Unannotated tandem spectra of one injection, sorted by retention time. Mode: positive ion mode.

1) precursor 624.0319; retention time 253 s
622.0290 ; intensité 1000
558.0143 ; intensité 39
540.0048 ; intensité 119
477.9870 ; intensité 44
393.9693 ; intensité 31

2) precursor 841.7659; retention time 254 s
753.1431 ; intensité 213
744.8743 ; intensité 383
737.7411 ; intensité 211
735.8926 ; intensité 209
726.8700 ; intensité 220
660.3657 ; intensité 234
603.2789 ; intensité 202
544.7755 ; intensité 261
468.2479 ; intensité 274
468.1932 ; intensité 236
427.1617 ; intensité 229
409.2263 ; intensité 204
319.1425 ; intensité 297
256.1319 ; intensité 222
243.1433 ; intensité 218
230.1475 ; intensité 374
226.1174 ; intensité 215
215.1400 ; intensité 222
199.1021 ; intensité 431
197.1275 ; intensité 773
185.0875 ; intensité 213
171.1105 ; intensité 220
170.1358 ; intensité 215
169.1322 ; intensité 1000
136.0756 ; intensité 333
133.0891 ; intensité 200
129.1005 ; intensité 560
98.0605 ; intensité 290

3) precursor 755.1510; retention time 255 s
688.4009 ; intensité 261
658.3357 ; intensité 248
547.2865 ; intensité 162
493.2834 ; intensité 287
492.2787 ; intensité 750
474.2708 ; intensité 226
464.2890 ; intensité 192
393.2108 ; intensité 446
378.6983 ; intensité 188
378.1985 ; intensité 535
323.1703 ; intensité 163
318.1432 ; intensité 206
286.1389 ; intensité 169
268.1275 ; intensité 265
250.1166 ; intensité 219
240.1308 ; intensité 160
237.1215 ; intensité 343
230.1478 ; intensité 316
227.1027 ; intensité 215
226.1155 ; intensité 165
201.0682 ; intensité 157
199.1080 ; intensité 179
185.0894 ; intensité 234
169.1327 ; intensité 226
169.0972 ; intensité 182
155.0808 ; intensité 286
136.0747 ; intensité 284
129.1015 ; intensité 1000

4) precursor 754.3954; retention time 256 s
658.3405 ; intensité 262
601.3165 ; intensité 203
547.2871 ; intensité 172
493.2814 ; intensité 303
492.2796 ; intensité 848
474.2705 ; intensité 187
466.2258 ; intensité 157
393.2116 ; intensité 286
378.1984 ; intensité 313
357.2106 ; intensité 169
323.1700 ; intensité 210
295.1740 ; intensité 161
268.1285 ; intensité 288
250.1188 ; intensité 285
237.1225 ; intensité 197
230.1497 ; intensité 383
201.1217 ; intensité 159
201.0688 ; intensité 164
199.1069 ; intensité 182
197.1271 ; intensité 166
183.1469 ; intensité 152
173.0724 ; intensité 224
169.1319 ; intensité 192
155.0803 ; intensité 413
136.0755 ; intensité 205
129.1017 ; intensité 1000
127.0846 ; intensité 163
120.0795 ; intensité 157

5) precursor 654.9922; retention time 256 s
557.2880 ; intensité 276
539.2816 ; intensité 282
467.2086 ; intensité 805
467.1703 ; intensité 422
457.2162 ; intensité 374
456.7095 ; intensité 466
439.2197 ; intensité 304
429.2550 ; intensité 311
386.1943 ; intensité 306
370.1607 ; intensité 374
356.1383 ; intensité 867
286.1419 ; intensité 326
259.0854 ; intensité 529
243.1309 ; intensité 298
241.1148 ; intensité 578
230.1466 ; intensité 354
213.1256 ; intensité 359
209.0916 ; intensité 735
208.1069 ; intensité 647
199.1124 ; intensité 344
198.1210 ; intensité 315
181.0972 ; intensité 1000
156.0752 ; intensité 989
155.0818 ; intensité 442
129.1018 ; intensité 669
129.0657 ; intensité 273
120.0790 ; intensité 825
110.0702 ; intensité 392

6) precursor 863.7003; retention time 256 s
552.3125 ; intensité 121
453.2418 ; intensité 252
373.2064 ; intensité 332
343.2114 ; intensité 104
342.2079 ; intensité 143
342.1772 ; intensité 172
325.1856 ; intensité 238
325.1545 ; intensité 103
314.1826 ; intensité 127
299.1306 ; intensité 149
297.2002 ; intensité 95
273.1631 ; intensité 132
272.1592 ; intensité 417
258.1101 ; intensité 111
244.1061 ; intensité 106
243.1076 ; intensité 270
228.1320 ; intensité 117
226.1202 ; intensité 97
226.0799 ; intensité 99
211.1437 ; intensité 220
211.1085 ; intensité 102
201.1215 ; intensité 1000
199.1071 ; intensité 111
185.0893 ; intensité 96
183.1471 ; intensité 299
173.1265 ; intensité 754
173.0885 ; intensité 150
129.1006 ; intensité 188

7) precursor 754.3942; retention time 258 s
670.4049 ; intensité 226
660.3733 ; intensité 224
601.3201 ; intensité 288
547.2903 ; intensité 191
493.2811 ; intensité 374
492.2815 ; intensité 579
466.2262 ; intensité 284
422.2381 ; intensité 234
393.2079 ; intensité 276
378.2010 ; intensité 309
318.1414 ; intensité 188
295.1723 ; intensité 205
268.1266 ; intensité 288
256.1653 ; intensité 203
230.1510 ; intensité 355
228.1689 ; intensité 236
227.1003 ; intensité 293
197.1261 ; intensité 221
192.0978 ; intensité 374
181.0938 ; intensité 198
169.1335 ; intensité 323
169.0968 ; intensité 212
167.0809 ; intensité 203
155.0837 ; intensité 205
147.1080 ; intensité 259
136.0771 ; intensité 228
129.1008 ; intensité 1000
120.0807 ; intensité 579

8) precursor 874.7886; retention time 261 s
874.7949 ; intensité 141
857.4384 ; intensité 107
856.4420 ; intensité 133
756.3856 ; intensité 234
755.3888 ; intensité 468
661.3679 ; intensité 107
660.3741 ; intensité 306
642.3614 ; intensité 176
632.3698 ; intensité 133
620.8228 ; intensité 163
601.3143 ; intensité 106
591.8338 ; intensité 115
547.2856 ; intensité 119
468.2485 ; intensité 120
443.7356 ; intensité 130
341.1880 ; intensité 110
323.1749 ; intensité 116
318.1431 ; intensité 294
297.1965 ; intensité 128
296.1966 ; intensité 384
290.1701 ; intensité 138
254.1483 ; intensité 113
198.1325 ; intensité 132
197.1273 ; intensité 1000
169.1325 ; intensité 647
156.0780 ; intensité 109
155.0794 ; intensité 247
129.1038 ; intensité 247

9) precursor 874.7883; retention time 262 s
856.4415 ; intensité 422
755.3871 ; intensité 542
660.3643 ; intensité 418
621.3215 ; intensité 287
620.8210 ; intensité 289
601.3044 ; intensité 327
591.8149 ; intensité 233
557.2911 ; intensité 227
547.2919 ; intensité 247
473.2748 ; intensité 240
457.2030 ; intensité 264
456.7094 ; intensité 227
378.1919 ; intensité 244
351.1990 ; intensité 227
340.1478 ; intensité 253
339.1990 ; intensité 353
318.1452 ; intensité 393
296.1957 ; intensité 467
287.1190 ; intensité 231
238.1153 ; intensité 262
213.0818 ; intensité 229
199.1067 ; intensité 304
197.1273 ; intensité 904
185.0877 ; intensité 284
173.1261 ; intensité 260
169.1319 ; intensité 1000
129.1009 ; intensité 571
127.0855 ; intensité 273

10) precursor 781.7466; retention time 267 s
566.3651 ; intensité 262
565.2922 ; intensité 272
549.3013 ; intensité 189
548.3536 ; intensité 250
467.2992 ; intensité 337
465.2427 ; intensité 198
437.2036 ; intensité 607
428.2238 ; intensité 189
427.1753 ; intensité 250
356.1877 ; intensité 208
339.2018 ; intensité 235
318.1424 ; intensité 486
311.2075 ; intensité 399
285.1568 ; intensité 214
283.1262 ; intensité 378
269.1256 ; intensité 214
227.1023 ; intensité 1000
226.1177 ; intensité 661
201.1235 ; intensité 197
200.1087 ; intensité 235
199.1064 ; intensité 861
197.1275 ; intensité 362
169.1334 ; intensité 241
155.0807 ; intensité 545
147.0773 ; intensité 189
129.1007 ; intensité 634
120.0767 ; intensité 193
110.0728 ; intensité 270

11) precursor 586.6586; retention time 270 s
566.3578 ; intensité 188
558.0129 ; intensité 200
536.3228 ; intensité 315
502.2657 ; intensité 195
475.9907 ; intensité 158
469.3098 ; intensité 273
467.2926 ; intensité 178
450.2406 ; intensité 161
430.1898 ; intensité 237
413.1656 ; intensité 182
355.1662 ; intensité 172
339.2113 ; intensité 238
316.1053 ; intensité 225
242.1870 ; intensité 217
234.1653 ; intensité 163
233.1649 ; intensité 750
227.1009 ; intensité 339
226.1531 ; intensité 156
226.1181 ; intensité 575
199.1094 ; intensité 426
187.0701 ; intensité 160
186.0881 ; intensité 300
157.1332 ; intensité 170
155.0797 ; intensité 364
129.1007 ; intensité 818
121.0829 ; intensité 239
120.0796 ; intensité 1000
101.0704 ; intensité 168

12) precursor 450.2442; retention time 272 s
450.2395 ; intensité 1000
448.2352 ; intensité 100
379.2152 ; intensité 110
328.2344 ; intensité 114
287.2079 ; intensité 116
284.1290 ; intensité 106
260.0871 ; intensité 210
240.1090 ; intensité 120
228.9350 ; intensité 106
226.1573 ; intensité 116
225.1611 ; intensité 111
223.1550 ; intensité 186
209.0986 ; intensité 112
186.0598 ; intensité 94
183.1124 ; intensité 111
171.1082 ; intensité 387
164.0780 ; intensité 131
153.9403 ; intensité 112
147.1141 ; intensité 116
144.0753 ; intensité 289
141.1008 ; intensité 99
136.0864 ; intensité 100
133.0851 ; intensité 192
130.0854 ; intensité 96
129.1015 ; intensité 245
121.0815 ; intensité 180
120.0785 ; intensité 642
110.0704 ; intensité 295

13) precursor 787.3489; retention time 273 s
578.2808 ; intensité 167
576.3267 ; intensité 197
556.2719 ; intensité 163
459.2084 ; intensité 293
442.2002 ; intensité 209
441.2003 ; intensité 573
430.1926 ; intensité 220
363.1266 ; intensité 188
360.1764 ; intensité 195
358.1586 ; intensité 344
329.1506 ; intensité 229
323.1713 ; intensité 183
304.1180 ; intensité 177
281.1579 ; intensité 172
270.1455 ; intensité 171
254.1511 ; intensité 207
245.0756 ; intensité 1000
240.1398 ; intensité 244
237.1216 ; intensité 232
226.1569 ; intensité 172
217.0786 ; intensité 466
215.1345 ; intensité 213
201.1264 ; intensité 192
197.1287 ; intensité 343
171.0766 ; intensité 195
155.0801 ; intensité 207
136.0756 ; intensité 654
129.1019 ; intensité 378

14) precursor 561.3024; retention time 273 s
451.2635 ; intensité 72
433.2526 ; intensité 48
373.1676 ; intensité 69
356.1423 ; intensité 96
350.2175 ; intensité 223
318.1777 ; intensité 45
251.1487 ; intensité 76
240.1300 ; intensité 56
238.1344 ; intensité 58
237.1341 ; intensité 347
220.1057 ; intensité 130
209.1372 ; intensité 111
205.0962 ; intensité 260
199.1050 ; intensité 48
189.0732 ; intensité 86
188.0699 ; intensité 1000
173.0904 ; intensité 50
170.0553 ; intensité 47
166.0601 ; intensité 233
159.0891 ; intensité 198
146.0587 ; intensité 181
144.0789 ; intensité 43
132.0796 ; intensité 63
129.1010 ; intensité 85
127.0860 ; intensité 44
120.0811 ; intensité 70
110.0702 ; intensité 131
102.0554 ; intensité 45

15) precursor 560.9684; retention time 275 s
451.2651 ; intensité 130
433.2577 ; intensité 51
356.1452 ; intensité 74
352.1956 ; intensité 52
350.2180 ; intensité 199
318.1773 ; intensité 62
254.1486 ; intensité 65
251.1475 ; intensité 88
238.1380 ; intensité 129
237.1332 ; intensité 609
227.1017 ; intensité 80
223.1543 ; intensité 53
220.1069 ; intensité 140
209.1383 ; intensité 170
205.0958 ; intensité 317
199.1055 ; intensité 91
189.0728 ; intensité 91
188.0692 ; intensité 1000
166.0598 ; intensité 251
160.0958 ; intensité 50
159.0915 ; intensité 199
146.0581 ; intensité 199
144.0776 ; intensité 83
143.1173 ; intensité 50
132.0789 ; intensité 58
129.1010 ; intensité 112
120.0795 ; intensité 99
110.0705 ; intensité 197

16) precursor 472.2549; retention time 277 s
472.2536 ; intensité 1000
470.2445 ; intensité 51
469.7469 ; intensité 82
469.2486 ; intensité 146
434.8662 ; intensité 54
403.0312 ; intensité 51
401.1379 ; intensité 52
393.2393 ; intensité 59
364.6941 ; intensité 55
339.2166 ; intensité 51
338.1563 ; intensité 58
305.1501 ; intensité 91
296.0504 ; intensité 51
245.1326 ; intensité 56
231.1721 ; intensité 72
218.0830 ; intensité 56
190.0450 ; intensité 51
189.0461 ; intensité 77
188.0978 ; intensité 58
177.1138 ; intensité 206
173.1106 ; intensité 71
144.0793 ; intensité 61
141.0969 ; intensité 56
133.0869 ; intensité 52
122.0611 ; intensité 54
116.0194 ; intensité 61
111.0362 ; intensité 57

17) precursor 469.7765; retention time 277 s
338.8548 ; intensité 673
328.6617 ; intensité 806
313.2142 ; intensité 714
288.1384 ; intensité 612
284.1472 ; intensité 653
284.1128 ; intensité 684
272.0685 ; intensité 694
267.1694 ; intensité 623
240.1348 ; intensité 806
240.1150 ; intensité 806
239.9273 ; intensité 643
237.9271 ; intensité 653
226.2033 ; intensité 704
226.1482 ; intensité 643
221.1360 ; intensité 653
219.0881 ; intensité 673
177.1094 ; intensité 898
166.0905 ; intensité 776
155.1065 ; intensité 745
144.0773 ; intensité 1000
135.0961 ; intensité 623
133.0851 ; intensité 847
129.9954 ; intensité 612

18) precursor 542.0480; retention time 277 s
536.3243 ; intensité 258
469.3164 ; intensité 220
375.2001 ; intensité 219
370.2420 ; intensité 147
339.1992 ; intensité 197
326.1620 ; intensité 149
324.1261 ; intensité 137
322.1287 ; intensité 156
317.2092 ; intensité 146
270.1797 ; intensité 146
259.1501 ; intensité 137
248.1584 ; intensité 332
234.1650 ; intensité 204
233.1626 ; intensité 275
230.1698 ; intensité 146
227.1037 ; intensité 414
226.1187 ; intensité 337
213.0907 ; intensité 183
186.1249 ; intensité 167
155.0810 ; intensité 219
150.0536 ; intensité 179
136.0730 ; intensité 185
135.0732 ; intensité 140
130.1040 ; intensité 195
129.1011 ; intensité 1000
129.0638 ; intensité 199
120.0790 ; intensité 272
97.0381 ; intensité 153

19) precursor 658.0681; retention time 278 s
653.3071 ; intensité 141
622.3410 ; intensité 131
602.0357 ; intensité 127
537.8200 ; intensité 151
528.2607 ; intensité 120
419.1759 ; intensité 121
406.7951 ; intensité 112
393.1836 ; intensité 129
387.1754 ; intensité 135
325.2257 ; intensité 150
265.1321 ; intensité 118
243.1308 ; intensité 135
240.1325 ; intensité 190
227.1087 ; intensité 115
226.1523 ; intensité 117
226.0821 ; intensité 148
213.0833 ; intensité 154
183.0763 ; intensité 191
173.0934 ; intensité 240
172.0686 ; intensité 159
169.1349 ; intensité 139
169.0987 ; intensité 135
155.0804 ; intensité 235
136.0755 ; intensité 223
129.1013 ; intensité 1000
120.0789 ; intensité 299
103.0525 ; intensité 120
102.0562 ; intensité 145

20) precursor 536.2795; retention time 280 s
447.2621 ; intensité 107
446.2592 ; intensité 539
428.2477 ; intensité 73
359.1931 ; intensité 100
349.2060 ; intensité 99
330.1793 ; intensité 169
300.1544 ; intensité 63
282.1429 ; intensité 54
279.1150 ; intensité 244
261.1581 ; intensité 72
253.1236 ; intensité 73
252.1235 ; intensité 193
251.1203 ; intensité 1000
248.1587 ; intensité 287
233.1633 ; intensité 104
230.1483 ; intensité 97
207.1084 ; intensité 66
206.0992 ; intensité 396
199.1079 ; intensité 57
181.0970 ; intensité 88
171.1124 ; intensité 132
158.0953 ; intensité 56
147.1123 ; intensité 95
132.0793 ; intensité 85
130.0836 ; intensité 55
130.0628 ; intensité 102
120.0792 ; intensité 351
104.0521 ; intensité 106

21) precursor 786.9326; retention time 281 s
555.2424 ; intensité 160
482.2602 ; intensité 137
468.2577 ; intensité 138
442.2133 ; intensité 138
429.2348 ; intensité 153
419.2258 ; intensité 145
410.2181 ; intensité 137
401.2154 ; intensité 235
371.2028 ; intensité 138
357.1751 ; intensité 182
343.1665 ; intensité 145
332.1975 ; intensité 203
315.1986 ; intensité 336
311.2051 ; intensité 160
261.1593 ; intensité 422
242.1857 ; intensité 169
240.1297 ; intensité 178
233.1651 ; intensité 510
227.1009 ; intensité 459
226.1204 ; intensité 183
221.1259 ; intensité 162
201.1206 ; intensité 153
200.1131 ; intensité 143
199.1088 ; intensité 208
136.0746 ; intensité 245
130.1066 ; intensité 155
129.1017 ; intensité 1000
120.0799 ; intensité 211

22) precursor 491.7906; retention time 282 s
469.2280 ; intensité 316
403.2070 ; intensité 338
355.1761 ; intensité 321
332.1576 ; intensité 389
231.8708 ; intensité 308
226.1525 ; intensité 449
226.1166 ; intensité 483
218.0991 ; intensité 333
217.1711 ; intensité 308
213.1127 ; intensité 308
186.1216 ; intensité 427
177.1098 ; intensité 581
168.1540 ; intensité 346
167.1194 ; intensité 321
167.0783 ; intensité 312
166.0631 ; intensité 389
160.0948 ; intensité 316
159.0890 ; intensité 397
155.0784 ; intensité 329
153.0759 ; intensité 312
152.0638 ; intensité 355
144.0753 ; intensité 423
133.0833 ; intensité 1000
129.1004 ; intensité 466
120.0779 ; intensité 491
112.0881 ; intensité 303
110.0731 ; intensité 321
102.0655 ; intensité 568

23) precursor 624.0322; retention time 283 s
622.0292 ; intensité 1000
558.0157 ; intensité 34
540.0052 ; intensité 116
477.9877 ; intensité 48

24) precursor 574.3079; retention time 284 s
509.2423 ; intensité 138
451.2625 ; intensité 232
400.6949 ; intensité 156
399.2292 ; intensité 182
356.1430 ; intensité 251
355.1808 ; intensité 164
352.1948 ; intensité 172
350.2167 ; intensité 305
338.1346 ; intensité 147
285.1869 ; intensité 162
267.1802 ; intensité 125
238.1387 ; intensité 289
237.1322 ; intensité 1000
227.0987 ; intensité 150
220.1070 ; intensité 265
214.1175 ; intensité 253
209.1380 ; intensité 221
199.1076 ; intensité 166
186.1244 ; intensité 354
170.0596 ; intensité 271
166.0595 ; intensité 407
160.0962 ; intensité 188
159.0905 ; intensité 796
134.0435 ; intensité 152
132.0797 ; intensité 158
130.0622 ; intensité 150
129.1008 ; intensité 550
110.0704 ; intensité 482

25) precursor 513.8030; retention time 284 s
463.2510 ; intensité 135
435.2241 ; intensité 161
391.2003 ; intensité 131
353.1821 ; intensité 119
306.1593 ; intensité 155
283.1752 ; intensité 145
265.1630 ; intensité 135
233.0636 ; intensité 144
221.1384 ; intensité 362
218.1009 ; intensité 122
207.0309 ; intensité 144
199.1218 ; intensité 188
197.1276 ; intensité 141
197.0802 ; intensité 125
178.1113 ; intensité 134
177.1108 ; intensité 1000
168.1033 ; intensité 125
166.0868 ; intensité 442
155.1023 ; intensité 177
147.1016 ; intensité 123
144.0753 ; intensité 740
135.1032 ; intensité 237
133.0845 ; intensité 891
102.0661 ; intensité 212
67.9908 ; intensité 115

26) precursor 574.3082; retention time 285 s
540.2795 ; intensité 164
468.2811 ; intensité 170
448.2386 ; intensité 217
359.1936 ; intensité 185
351.2140 ; intensité 188
350.2195 ; intensité 276
300.1677 ; intensité 165
254.1504 ; intensité 252
252.1771 ; intensité 170
251.1471 ; intensité 167
240.1302 ; intensité 178
238.1377 ; intensité 307
237.1320 ; intensité 1000
227.1007 ; intensité 366
220.1068 ; intensité 194
214.1177 ; intensité 257
186.1215 ; intensité 504
176.1181 ; intensité 201
166.0595 ; intensité 594
164.1136 ; intensité 209
159.0906 ; intensité 762
155.0803 ; intensité 170
141.1016 ; intensité 180
136.0583 ; intensité 189
132.0807 ; intensité 194
130.0664 ; intensité 215
129.1017 ; intensité 546
110.0719 ; intensité 557

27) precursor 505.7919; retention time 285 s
463.2334 ; intensité 108
435.2164 ; intensité 71
419.2195 ; intensité 125
418.2567 ; intensité 81
404.6851 ; intensité 75
375.1953 ; intensité 161
370.1487 ; intensité 100
363.1584 ; intensité 75
347.1704 ; intensité 91
261.1283 ; intensité 114
221.1361 ; intensité 187
199.0889 ; intensité 97
188.1030 ; intensité 219
186.0192 ; intensité 72
179.1264 ; intensité 115
178.1155 ; intensité 123
177.1107 ; intensité 491
175.0962 ; intensité 134
168.1081 ; intensité 78
166.0872 ; intensité 105
145.0819 ; intensité 75
144.0770 ; intensité 302
134.0890 ; intensité 140
133.0851 ; intensité 1000
131.0706 ; intensité 78
124.0803 ; intensité 119

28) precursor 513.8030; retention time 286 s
464.2464 ; intensité 144
391.1917 ; intensité 188
387.7123 ; intensité 116
347.1741 ; intensité 104
336.9330 ; intensité 157
321.1162 ; intensité 125
265.1653 ; intensité 168
240.1194 ; intensité 168
233.0667 ; intensité 203
230.1095 ; intensité 117
227.1091 ; intensité 101
221.1384 ; intensité 110
218.1006 ; intensité 101
215.1137 ; intensité 119
210.1136 ; intensité 107
189.0424 ; intensité 131
177.1110 ; intensité 393
175.0971 ; intensité 151
155.0991 ; intensité 104
146.1032 ; intensité 123
145.0790 ; intensité 105
144.0765 ; intensité 306
135.0108 ; intensité 129
133.0846 ; intensité 1000
129.1099 ; intensité 119
120.0820 ; intensité 159
118.0905 ; intensité 105
113.1259 ; intensité 101

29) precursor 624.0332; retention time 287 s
622.0291 ; intensité 1000
558.0148 ; intensité 39
540.0048 ; intensité 107
477.9873 ; intensité 42
475.9920 ; intensité 34

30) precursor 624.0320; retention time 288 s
622.0293 ; intensité 1000
558.0148 ; intensité 45
540.0052 ; intensité 118
477.9885 ; intensité 53
475.9922 ; intensité 32
455.9860 ; intensité 35
393.9689 ; intensité 37

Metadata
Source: Homo sapiens
MS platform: maXis
Method: aqueous extract, maXis
Material: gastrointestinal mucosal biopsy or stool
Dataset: Human dataset
Accession: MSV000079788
